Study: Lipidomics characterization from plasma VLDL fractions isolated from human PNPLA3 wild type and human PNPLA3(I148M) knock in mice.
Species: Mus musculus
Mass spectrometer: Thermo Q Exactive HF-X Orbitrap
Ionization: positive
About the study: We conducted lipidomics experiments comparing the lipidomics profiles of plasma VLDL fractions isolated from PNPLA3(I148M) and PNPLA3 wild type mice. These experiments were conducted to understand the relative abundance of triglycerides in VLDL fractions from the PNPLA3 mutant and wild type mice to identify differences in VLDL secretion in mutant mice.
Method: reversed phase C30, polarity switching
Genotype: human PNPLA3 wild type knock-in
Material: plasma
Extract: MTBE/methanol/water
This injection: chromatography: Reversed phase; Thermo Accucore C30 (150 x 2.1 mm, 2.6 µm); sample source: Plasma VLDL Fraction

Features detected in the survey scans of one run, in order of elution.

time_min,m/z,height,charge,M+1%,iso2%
15.83,372.2801,1.1e5,-,-,-
15.83,413.3240,1.0e5,-,-,-
15.83,546.5461,1.0e5,-,-,-
15.85,437.1936,1.5e5,-,-,-
15.85,214.1802,1.4e5,-,-,-
15.85,321.2644,1.4e5,-,-,-
15.85,251.2231,1.2e5,-,-,-
15.85,309.1673,1.1e5,-,-,-
15.85,409.1982,1.0e5,-,-,-
15.86,430.3644,1.4e5,-,-,-
15.86,645.4984,1.2e5,-,-,-
15.86,668.6178,1.2e5,-,-,-
15.86,210.0987,1.0e5,-,-,-
15.88,570.5477,2.7e5,-,-,-
15.88,786.6858,1.2e5,-,-,-
15.88,390.2981,1.0e5,-,-,-
15.89,299.2581,2.8e5,-,-,-
15.89,346.3332,2.7e5,-,-,-
15.89,626.5146,1.2e5,-,-,-
15.89,269.2105,1.0e5,-,-,-
15.90,726.6104,1.4e5,-,-,-
15.90,1008.8672,1.2e5,-,-,-
15.92,747.5236,1.8e5,1,67,-
15.92,759.6745,1.3e5,-,-,-
15.92,725.6887,1.2e5,-,-,-
15.92,228.1169,1.1e5,-,-,-
15.93,378.3211,1.1e5,-,-,-
15.96,740.5791,1.4e5,-,-,-
15.96,488.5042,1.4e5,-,-,-
15.96,251.1254,1.3e5,-,-,-
15.96,364.3056,1.3e5,-,-,-
15.96,1072.9427,1.0e5,-,-,-
15.98,381.1497,1.3e5,-,-,-
15.98,356.9094,1.2e5,-,-,-
15.98,409.2552,1.2e5,-,-,-
15.98,353.1932,1.1e5,-,-,-
15.98,265.1774,1.1e5,-,-,-
15.98,321.2397,9.9e4,-,-,-
15.99,578.6602,1.7e5,-,-,-
15.99,392.2880,1.4e5,-,-,-
15.99,222.1349,1.2e5,-,-,-
16.01,373.1832,1.1e5,-,-,-
16.01,475.4627,1.0e5,-,-,-
16.02,506.5132,1.9e5,-,-,-
16.02,277.2021,1.2e5,-,-,-
16.02,204.1240,9.9e4,-,-,-
16.04,249.1557,1.1e5,-,-,-
16.04,302.3053,1.1e5,-,-,-
16.05,335.2192,1.1e5,-,-,-
16.07,203.1504,1.4e5,-,-,-
16.08,216.1457,1.2e5,-,-,-
16.10,230.1753,1.1e5,-,-,-
16.11,535.5024,2.3e5,-,-,-
16.13,224.9675,1.3e5,-,-,-
16.13,267.1931,1.2e5,-,-,-
16.14,208.3059,1.5e5,-,-,-
16.14,331.2092,1.5e5,-,-,-
16.14,339.0517,1.3e5,-,-,-
16.14,272.1856,1.3e5,-,-,-
16.14,211.1441,1.3e5,-,-,-
16.15,900.2829,2.5e5,1,81,-
16.15,899.2834,2.1e5,-,-,-
16.15,208.0556,1.7e5,-,-,-
16.15,275.1170,1.3e5,-,-,-
16.15,241.0697,1.2e5,-,-,-
16.15,353.2298,1.0e5,-,-,-
16.15,629.5040,1.0e5,-,-,-
16.17,874.2669,1.4e5,-,-,-
16.17,305.0292,1.4e5,-,-,-
16.17,233.1537,1.3e5,-,-,-
16.17,270.1559,1.0e5,-,-,-
16.18,425.2874,2.1e5,-,-,-
16.18,274.2015,1.6e5,-,-,-
16.18,306.0313,1.2e5,-,-,-
16.18,246.2429,1.1e5,-,-,-
16.18,294.2279,1.1e5,-,-,-
16.18,207.1494,1.1e5,-,-,-
16.20,210.0986,1.2e5,-,-,-
16.20,246.1203,1.1e5,-,-,-
16.21,311.1827,1.9e5,-,-,-
16.21,235.1916,1.3e5,-,-,-
16.21,337.1380,1.3e5,-,-,-
16.21,335.2192,1.3e5,-,-,-
16.23,229.1047,1.5e5,-,-,-
16.23,760.5802,1.1e5,-,-,-
16.23,278.1602,1.1e5,-,-,-
16.24,261.1963,1.2e5,-,-,-
16.24,409.1985,1.1e5,-,-,-
16.24,726.6123,1.1e5,-,-,-
16.26,551.2412,1.3e5,-,-,-
16.26,494.4765,1.2e5,-,-,-
16.27,343.2457,1.2e5,-,-,-
16.27,203.1504,1.1e5,-,-,-
16.30,510.4031,1.0e5,-,-,-
16.32,390.2982,1.1e5,-,-,-
16.33,293.2088,1.2e5,-,-,-
16.33,381.1496,1.1e5,-,-,-
16.35,712.6098,2.9e5,1,51,-
16.35,254.1693,1.2e5,-,-,-
16.36,321.2399,1.2e5,-,-,-
